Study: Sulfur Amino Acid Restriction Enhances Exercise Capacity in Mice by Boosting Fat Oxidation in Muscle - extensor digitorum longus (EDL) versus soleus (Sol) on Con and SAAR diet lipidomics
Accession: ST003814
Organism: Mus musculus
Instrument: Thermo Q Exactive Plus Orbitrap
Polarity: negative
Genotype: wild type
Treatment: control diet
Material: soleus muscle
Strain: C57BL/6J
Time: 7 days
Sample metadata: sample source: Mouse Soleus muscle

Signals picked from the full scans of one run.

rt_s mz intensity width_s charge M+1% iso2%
482 540.351 9.8e5 10 1 30 -
482 708.350 3.0e5 10 1 45 -
482 417.211 2.7e5 18 - - -
482 615.296 1.6e5 8 - - -
482 622.355 1.5e5 7 - - -
483 341.213 1.1e6 8 1 23 -
483 343.170 7.5e5 10 1 30 -
483 379.248 7.4e5 29 - - -
483 385.260 5.1e5 11 1 25 -
483 357.149 2.2e5 8 - - -
483 716.548 2.2e5 6 - - -
483 359.223 1.6e5 36 - - -
483 437.255 1.4e5 13 - - -
485 381.301 9.4e5 17 1 30 -
485 281.132 8.3e5 8 1 16 32
485 399.216 3.7e5 11 - - -
485 992.535 2.4e5 28 1 58 -
485 569.406 1.9e5 58 - - -
485 215.093 1.6e5 156 - - -
485 836.545 1.5e5 8 - - -
485 269.352 1.4e5 28 - - -
485 507.369 1.4e5 66 - - -
486 476.278 7.4e5 13 1 34 -
486 580.353 6.8e5 17 - - -
486 327.160 4.7e5 10 - - -
486 504.310 4.5e5 17 1 35 -
486 305.249 3.7e5 10 - - -
486 279.197 3.6e5 53 - - -
486 359.187 3.3e5 10 - - -
486 920.698 2.9e5 6 - - -
486 508.365 1.8e5 10 - - -
486 779.562 1.8e5 6 - - -
486 488.323 1.7e5 14 - - -
486 922.457 1.5e5 26 - - -
487 500.278 1.3e6 10 1 26 -
487 497.319 6.3e5 8 1 29 33
487 603.367 5.9e5 10 - - -
487 660.350 4.0e5 18 - - -
487 689.428 3.8e5 10 1 56 -
487 694.395 3.0e5 11 1 51 -
487 447.326 2.5e5 10 - - -
487 465.358 2.4e5 31 - - -
487 461.342 2.1e5 7 - - -
487 507.348 1.7e5 8 - - -
487 471.370 1.7e5 47 - - -
489 327.291 2.4e5 11 - - -
489 606.282 2.0e5 8 - - -
489 281.191 1.8e5 10 - - -
490 525.380 4.5e5 36 1 39 -
490 710.391 1.8e5 7 - - -
490 597.438 1.8e5 63 - - -
490 743.382 1.5e5 6 - - -
492 243.197 9.1e5 11 1 19 -
492 739.384 4.8e5 10 1 42 32
492 377.270 3.9e5 13 - - -
492 502.375 3.3e5 13 1 34 -
492 946.714 3.2e5 6 1 50 -
492 539.395 2.9e5 49 1 38 -
492 734.425 2.3e5 11 1 58 -
492 583.422 2.1e5 43 - - -
492 353.216 2.1e5 25 - - -
492 766.402 2.0e5 10 - - -
492 352.229 1.5e5 6 - - -
492 648.374 1.5e5 7 - - -
492 555.426 1.4e5 29 - - -
493 440.375 1.2e6 10 1 26 -
493 566.368 1.1e6 10 1 32 -
493 508.260 9.3e5 8 1 36 -
493 380.354 6.4e5 10 1 26 -
493 909.716 4.8e5 7 1 59 -
493 363.253 3.8e5 18 - - -
493 594.342 2.5e5 13 - - -
493 519.348 2.2e5 10 - - -
493 369.207 2.1e5 8 - - -
493 726.421 2.0e5 10 - - -
493 397.200 1.9e5 11 - - -
493 724.610 1.6e5 7 - - -
494 236.988 6.5e5 10 - - -
494 393.301 2.8e5 36 - - -
494 358.239 2.7e5 7 - - -
494 763.427 1.4e5 24 - - -
494 731.401 1.4e5 7 - - -
496 604.362 1.2e6 15 1 26 -
496 552.273 1.1e6 8 1 30 -
496 638.368 7.4e5 11 1 33 -
496 721.373 7.0e5 10 1 41 -
496 489.278 7.0e5 11 1 36 -
496 439.343 5.1e5 38 1 33 -
496 748.392 4.0e5 10 1 43 -
496 238.985 3.6e5 10 - - -
496 682.506 3.5e5 7 1 59 -
496 355.228 3.5e5 24 - - -
496 528.273 3.0e5 8 - - -
496 509.385 2.9e5 63 - - -
496 656.379 2.7e5 11 - - -
496 670.394 2.4e5 11 1 51 -
496 890.467 1.8e5 32 - - -
496 722.594 1.4e5 8 - - -
497 339.158 9.4e5 8 1 18 -
497 355.286 7.3e5 17 1 25 -
497 396.320 2.9e5 22 - - -
497 413.195 1.9e5 7 - - -
497 976.540 1.6e5 43 - - -
497 488.302 1.6e5 8 - - -
497 533.282 1.5e5 6 - - -
497 581.443 1.5e5 87 - - -
497 479.375 1.5e5 70 - - -
499 979.697 7.2e5 7 1 48 -
499 624.353 3.0e5 10 - - -
499 591.295 2.9e5 10 - - -
499 328.258 1.8e5 15 - - -
500 211.170 1.0e6 13 1 12 -
500 752.488 6.4e5 8 1 38 -
500 526.294 3.6e5 8 1 31 -
500 355.204 3.2e5 11 - - -
500 209.155 2.7e5 22 - - -
500 826.524 2.5e5 7 - - -
500 764.545 2.3e5 7 - - -
500 523.401 2.3e5 57 - - -
500 343.192 1.8e5 21 - - -
500 812.545 1.8e5 8 - - -
500 617.273 1.6e5 6 - - -
500 405.301 1.5e5 52 - - -
501 530.302 1.4e6 10 1 31 28
501 407.317 7.0e5 15 1 35 -
501 540.331 6.2e5 10 1 35 -
501 557.321 4.9e5 10 1 27 -
501 331.228 4.2e5 40 1 26 -
501 457.366 3.4e5 8 - - -
501 554.752 3.3e5 7 - - -
501 792.577 3.2e5 11 1 43 -
501 569.223 3.1e5 8 - - -
501 718.353 3.1e5 13 1 44 -
501 794.592 2.7e5 10 1 61 -
501 339.054 2.5e5 8 - - -
501 810.587 2.4e5 10 1 63 -
501 301.266 2.1e5 28 - - -
501 569.443 1.8e5 35 - - -
501 652.382 1.4e5 14 - - -
503 395.317 1.0e6 24 - - -
503 277.166 7.6e5 10 - - -
503 257.212 5.8e5 29 - - -
503 223.028 4.9e5 11 - - -
503 251.129 4.9e5 11 - - -
503 541.411 2.7e5 38 - - -
503 269.249 2.5e5 17 - - -
503 612.306 1.8e5 10 - - -
503 297.409 1.7e5 21 - - -
503 698.426 1.7e5 22 - - -
504 299.223 9.2e5 15 1 21 -
504 536.300 3.0e5 14 1 44 -
504 365.306 2.0e5 22 - - -
504 568.325 1.4e5 13 - - -
505 411.348 7.9e5 14 - - -
505 413.328 5.1e5 14 1 29 -
505 423.348 4.8e5 13 1 28 -
505 357.208 2.8e5 10 - - -
505 553.411 2.2e5 70 - - -
505 824.508 1.7e5 6 - - -
505 528.390 1.5e5 10 - - -
505 351.173 1.5e5 31 - - -
505 596.358 1.5e5 17 1 45 -
505 343.168 1.4e5 10 - - -
507 489.260 9.5e5 13 1 30 -
507 427.343 7.2e5 14 - - -
507 453.359 6.7e5 26 1 30 -
507 511.401 4.0e5 38 1 36 -
507 323.259 3.5e5 40 - - -
507 664.384 3.5e5 14 1 36 -
507 690.399 2.7e5 15 1 36 -
507 411.179 2.0e5 10 - - -
507 680.379 2.0e5 19 - - -
507 200.174 1.9e5 8 - - -
507 620.357 1.7e5 15 - - -
508 341.306 1.2e6 11 1 25 -
508 307.264 7.9e5 10 1 23 -
508 510.379 4.6e5 10 1 28 -
508 341.213 4.5e5 10 1 28 -
508 664.419 2.9e5 8 1 36 -
508 413.364 1.7e5 14 - - -
508 385.239 1.5e5 13 - - -
508 858.478 1.5e5 53 - - -
510 441.359 4.6e5 15 1 30 -
510 412.342 4.3e5 11 1 26 -
510 682.395 2.0e5 14 - - -
510 534.282 1.8e5 10 - - -
510 407.208 1.5e5 7 - - -
510 666.399 1.5e5 8 - - -
511 428.337 8.9e5 10 1 26 -
511 421.294 5.4e5 11 1 23 -
511 345.244 4.1e5 31 1 21 -
511 375.267 3.3e5 10 - - -
511 421.333 3.1e5 15 - - -
511 793.439 2.3e5 10 1 56 -
511 598.373 2.3e5 8 1 55 -
511 704.415 1.9e5 21 - - -
511 650.368 1.7e5 13 - - -
511 357.301 1.6e5 10 - - -
511 269.155 1.6e5 8 - - -
511 404.294 1.5e5 8 - - -
511 778.596 1.5e5 10 - - -
511 389.270 1.4e5 80 - - -
512 687.412 6.8e5 11 1 45 -
512 723.389 4.0e5 10 1 38 36
512 750.408 2.6e5 11 1 55 -
514 662.366 5.5e5 11 1 33 -
514 506.325 5.3e5 10 1 35 -
514 556.319 2.9e5 10 - - -
515 395.244 5.0e5 17 1 29 -
515 351.291 4.2e5 14 1 25 -
515 562.316 2.2e5 14 1 41 -
515 297.408 2.2e5 37 - - -
515 460.284 2.1e5 8 1 39 -
515 608.358 1.9e5 11 - - -
515 578.311 1.9e5 11 - - -
515 305.176 1.8e5 11 - - -
515 630.379 1.5e5 8 - - -
515 295.265 1.4e5 8 - - -
517 391.285 2.8e5 14 - - -
517 235.171 2.7e5 28 - - -
517 297.080 2.1e5 39 - - -
517 982.478 2.0e5 28 1 51 -
517 669.401 2.0e5 14 1 54 -
518 386.198 1.6e5 10 - - -
518 425.364 1.5e5 15 - - -
519 355.322 6.5e5 11 1 26 -
519 341.270 6.2e5 15 1 24 -
519 493.390 2.3e5 36 - - -
519 445.310 1.7e5 13 - - -
519 472.328 1.4e5 10 - - -
521 478.294 1.0e6 11 1 28 -
521 205.160 6.1e5 10 1 16 -
521 960.546 3.4e5 42 1 54 -
521 264.161 1.5e5 18 - - -
521 520.305 1.5e5 11 - - -
521 966.484 1.4e5 35 1 57 -
522 223.171 9.7e5 21 1 15 -
522 538.352 6.0e5 10 1 34 -
522 540.368 5.7e5 10 1 37 11
522 333.244 4.8e5 13 1 24 -
522 671.417 4.2e5 11 1 39 -
522 707.395 2.7e5 11 1 37 -
522 734.414 2.1e5 8 - - -
522 473.341 1.6e5 10 - - -
522 506.289 1.5e5 8 - - -
524 951.493 2.3e5 30 1 50 -
524 528.310 1.7e5 8 1 46 -
524 358.239 1.6e5 7 - - -
524 932.477 1.4e5 31 1 63 -
524 276.161 1.4e5 8 - - -
525 568.363 9.4e5 10 1 34 9
525 497.385 8.2e5 15 1 33 -
525 365.234 7.5e5 10 1 23 -
525 355.228 4.6e5 11 1 23 -
525 585.218 2.9e5 10 1 40 -
525 916.483 1.8e5 29 1 46 -
525 708.446 1.7e5 14 - - -
526 380.223 6.0e5 10 1 36 37
526 220.147 4.3e5 15 - - -
526 568.384 3.7e5 8 1 29 -
526 301.217 3.5e5 11 - - -
526 442.390 3.2e5 8 - - -
526 333.221 2.7e5 17 - - -
526 934.493 2.2e5 35 1 53 -
526 530.370 1.9e5 15 - - -
528 467.375 1.0e6 15 1 38 -
528 247.171 5.1e5 11 1 15 -
528 426.359 4.2e5 10 1 34 -
528 351.216 3.4e5 10 - - -
528 281.174 2.9e5 10 - - -
528 200.174 2.7e5 10 - - -
528 231.176 2.5e5 10 - - -
528 413.210 2.4e5 10 - - -
528 401.231 2.4e5 11 - - -
528 301.181 2.0e5 13 - - -
528 705.017 2.0e5 74 - - -
528 225.223 2.0e5 10 - - -
528 297.077 1.9e5 21 - - -
528 275.165 1.7e5 11 - - -
528 944.551 1.7e5 70 1 65 -
529 423.349 4.9e5 18 1 30 -
529 724.405 3.5e5 11 1 40 -
529 427.307 3.3e5 13 - - -
529 606.378 2.5e5 22 1 36 -
529 411.276 2.1e5 11 - - -
531 386.092 1.0e6 10 1 19 31
531 355.286 4.7e5 24 1 24 -
531 567.427 2.5e5 55 - - -
531 900.488 2.1e5 39 1 48 -
531 803.459 2.0e5 10 1 74 -
531 235.134 2.0e5 20 - - -
531 319.191 1.6e5 21 - - -
531 730.431 1.6e5 14 - - -
532 439.380 8.4e5 11 1 31 -
532 950.489 4.4e5 30 - - -
532 918.498 3.6e5 44 1 51 -
533 349.242 3.6e5 13 1 23 -
533 722.426 2.6e5 11 1 42 -
533 738.421 1.5e5 11 - - -
533 435.312 1.5e5 49 - - -
533 654.363 1.4e5 11 - - -
535 540.243 9.4e5 10 1 33 30
535 567.262 3.5e5 10 1 38 -
535 371.223 1.8e5 13 - - -
536 387.276 4.6e5 10 1 22 -
536 388.156 3.2e5 11 1 32 -
536 762.458 1.7e5 13 - - -
538 512.396 9.1e5 10 1 31 -
538 355.205 4.3e5 11 1 23 25
538 327.291 3.3e5 28 1 21 -
538 622.374 2.6e5 11 1 34 -
538 902.503 2.3e5 60 - - -
539 754.454 1.5e5 10 - - -
541 289.218 4.3e5 10 1 21 -
542 685.396 1.3e6 10 1 46 12
542 671.418 5.5e5 11 1 40 -
542 295.171 3.3e5 10 - - -
542 748.393 3.2e5 11 1 43 -
542 257.819 3.0e5 41 - - -
542 481.390 2.3e5 58 - - -
542 620.358 1.7e5 17 - - -
542 353.232 1.7e5 8 - - -
542 343.286 1.6e5 21 - - -
542 707.395 1.6e5 13 - - -
542 777.444 1.4e5 8 1 77 -
543 367.322 1.3e6 16 1 23 -
543 666.400 6.7e5 14 1 40 -
543 721.374 4.7e5 10 1 38 33
543 347.154 4.6e5 20 1 21 -
543 397.333 3.6e5 21 1 27 -
543 255.823 2.9e5 42 - - -
543 485.312 2.5e5 21 1 29 -
543 698.427 2.1e5 11 - - -
543 684.410 1.6e5 13 - - -
543 636.353 1.6e5 24 - - -
545 462.300 9.4e5 10 1 29 -
545 351.291 8.1e5 11 1 24 -
545 327.254 6.9e5 27 - - -
545 343.228 4.6e5 10 1 21 -
546 239.202 1.1e6 13 1 16 -
546 321.207 5.0e5 11 1 21 -
546 580.327 2.7e5 10 1 41 -
546 866.451 1.8e5 10 - - -
548 652.384 1.0e6 10 1 32 -
548 449.364 3.5e5 20 1 33 -
548 449.327 2.2e5 25 - - -
548 839.436 1.6e5 14 1 56 42
548 658.374 1.5e5 13 - - -
550 437.364 6.0e5 27 1 36 -
550 568.363 4.6e5 11 1 34 -
550 455.375 3.9e5 17 1 29 -
550 465.395 3.2e5 13 1 29 -
550 640.338 2.1e5 10 - - -
550 820.607 2.1e5 7 - - -
550 328.258 1.6e5 23 - - -
550 555.427 1.5e5 59 - - -
552 558.334 1.2e6 11 1 29 31
552 692.415 7.9e5 11 1 39 -
552 596.357 5.6e5 13 1 30 -
552 469.390 4.4e5 20 1 35 -
552 249.186 4.2e5 10 - - -
552 495.406 4.1e5 17 1 32 -
552 326.270 3.6e5 8 - - -
552 746.385 3.5e5 13 1 48 -
552 582.829 3.5e5 10 1 32 -
552 585.352 3.3e5 11 1 34 -
552 581.940 2.8e5 8 - - -
552 425.218 2.7e5 13 - - -
552 525.416 2.7e5 87 1 34 -
552 848.445 2.2e5 8 1 60 -
552 785.448 2.1e5 13 1 53 -
552 845.470 1.9e5 13 1 73 -
552 884.493 1.9e5 52 1 58 -
552 821.425 1.7e5 7 - - -
552 289.145 1.5e5 13 - - -
553 564.331 1.3e6 14 1 32 8
553 383.353 8.1e5 10 1 24 -
553 341.270 6.0e5 20 1 22 -
553 453.395 4.4e5 11 1 33 -
553 553.447 2.5e5 52 1 33 -
553 344.260 1.7e5 7 - - -
553 568.328 1.6e5 7 - - -
555 483.406 3.3e5 13 1 35 -
555 291.160 1.8e5 11 - - -
555 484.305 1.6e5 10 - - -
555 808.550 1.5e5 11 - - -
556 379.322 1.1e6 15 1 23 -
556 283.228 1.0e6 10 1 18 -
556 389.247 5.6e5 8 1 25 35
556 820.550 3.6e5 7 1 52 -
556 567.463 2.6e5 27 1 44 -
556 718.430 2.0e5 10 1 43 -
556 247.170 1.9e5 11 - - -
556 578.347 1.7e5 13 - - -
556 295.189 1.4e5 11 - - -
557 325.275 1.2e6 41 1 19 -
557 309.186 8.4e5 10 1 26 -
557 379.189 7.6e5 11 1 26 -
557 461.291 7.0e5 10 - - -
557 731.608 4.2e5 10 1 43 40
